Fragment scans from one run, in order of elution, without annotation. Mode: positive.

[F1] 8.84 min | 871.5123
593.277 100
533.254 33
594.279 27
592.266 26
534.256 8

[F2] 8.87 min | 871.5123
593.277 100
533.254 33
594.279 27
592.266 26
534.256 8

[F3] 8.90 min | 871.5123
593.277 100
533.254 33
594.279 27
592.266 25
534.261 8

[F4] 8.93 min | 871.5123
593.277 100
533.254 32
594.279 27
592.266 25
534.261 8

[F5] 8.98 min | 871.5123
593.277 100
533.254 30
594.279 27
592.266 25
534.256 8

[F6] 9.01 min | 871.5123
593.277 100
533.254 31
594.279 27
592.266 25
534.256 8

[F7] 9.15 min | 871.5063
593.277 100
533.254 31
594.279 26
592.271 24
534.256 8

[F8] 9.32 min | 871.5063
593.277 100
533.254 35
594.279 27
592.266 27
534.256 10

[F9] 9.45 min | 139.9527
57.931 100
59.927 92
98.958 22
100.959 13
93.039 13
115.057 12
111.017 10
62.963 9
61.006 9
83.928 9
80.971 8
84.936 7
76.023 6
61.928 6
89.038 5
67.930 4
77.037 4

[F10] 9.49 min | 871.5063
593.277 100
533.254 37
592.271 28
594.279 28
534.256 10

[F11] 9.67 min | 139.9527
57.929 100
59.925 84
124.084 20
98.962 18
80.972 10
89.034 8
115.057 7
100.954 6
67.932 5
83.926 5
61.926 5
58.930 4

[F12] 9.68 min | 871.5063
593.272 100
533.254 34
594.279 27
592.266 27
534.261 11

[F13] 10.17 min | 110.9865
57.932 100
81.934 62
59.925 58
98.960 47
83.934 38
61.923 34
84.930 25
100.957 22
80.939 17
74.935 16
97.949 15
85.932 15
72.936 14
63.924 13
58.929 12
76.928 10
82.937 9
75.932 9

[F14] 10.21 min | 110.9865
57.931 100
59.927 76
98.960 60
83.932 42
76.928 35
81.934 32
61.925 23
100.954 22
61.057 19
84.928 17
55.930 13
74.935 7
99.964 7
87.966 6
58.925 5
72.936 5
97.895 5
85.936 5

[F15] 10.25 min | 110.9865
57.929 100
84.934 42
59.925 38
98.960 33
81.933 27
85.925 26
83.937 24
74.937 14
100.954 14
72.931 14
97.945 12
60.926 9
99.968 8
55.932 8
61.923 8
58.930 8
79.937 7
80.943 6

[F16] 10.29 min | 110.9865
57.931 100
59.925 75
83.939 65
98.954 53
100.957 22
81.936 21
72.924 21
85.930 15
55.933 15
87.924 14
84.932 13
75.933 12
58.930 12
61.926 9
74.933 8
86.934 8
87.060 7
77.936 6

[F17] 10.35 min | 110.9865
57.929 100
59.924 34
81.934 32
98.958 30
97.955 17
83.939 16
61.926 15
55.929 14
72.933 13
84.936 12
54.936 11
100.954 10
76.933 10
74.940 9
85.928 9
58.929 8
75.932 8
82.937 7

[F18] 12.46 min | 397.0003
219.027 100
180.954 51
369.058 41
73.048 41
174.999 39
104.992 37
201.010 34
107.969 21
131.011 20
195.005 19
237.038 16
62.977 15
103.010 14
133.988 13
173.020 12
220.024 11
90.977 10
313.100 10

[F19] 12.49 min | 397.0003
219.027 100
201.013 33
326.971 29
195.002 21
174.996 18
182.985 16
369.065 15
62.979 15
131.004 15
237.026 13
103.010 11
155.011 10
117.998 9
104.990 9
220.021 9
143.013 8
173.015 8
225.014 8

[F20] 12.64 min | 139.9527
57.931 100
59.927 61
98.958 10
100.957 5
61.923 5

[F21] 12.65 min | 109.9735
57.929 100
59.927 40
98.958 38
80.937 20
83.935 14
100.954 12
74.935 12
71.937 7
85.930 7
61.923 5
84.932 5
58.930 4

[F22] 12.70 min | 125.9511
80.937 100
68.021 95
54.936 59
56.962 51
84.954 45
68.937 35
57.931 22
71.940 20
61.001 19
77.943 18
59.927 13
74.010 11
75.016 11
69.943 8
75.951 8
112.973 8
77.037 8
58.955 8

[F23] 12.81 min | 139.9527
57.929 100
59.927 59
56.962 19
60.982 18
98.962 6
100.957 4

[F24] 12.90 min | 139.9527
60.983 100
57.931 96
59.927 63
56.962 27
83.926 11
67.930 8
98.958 8
100.954 5

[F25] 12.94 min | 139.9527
60.983 100
57.931 76
59.927 38
56.962 16
83.926 6
98.960 5

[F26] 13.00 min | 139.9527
60.983 100
57.929 43
59.927 21
56.963 9
83.928 4

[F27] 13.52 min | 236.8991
132.903 100
120.952 25
133.909 22
55.930 17
150.917 16
149.906 14
104.955 11
72.933 10
138.966 5
122.947 5

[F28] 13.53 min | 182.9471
56.938 100
55.930 32
72.933 30
97.967 13
93.055 10
106.062 10
100.932 7
92.047 4

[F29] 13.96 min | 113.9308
72.935 100
55.930 17
73.929 14

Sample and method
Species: Tasmannia piperita
MS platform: Xevo G2 XS Tof
Preparation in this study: Plant extract analysed by UPLC-QTOF (Xevo G2 XS) in data-dependent acquisition mode.
Sample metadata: material: plant extract
Dataset: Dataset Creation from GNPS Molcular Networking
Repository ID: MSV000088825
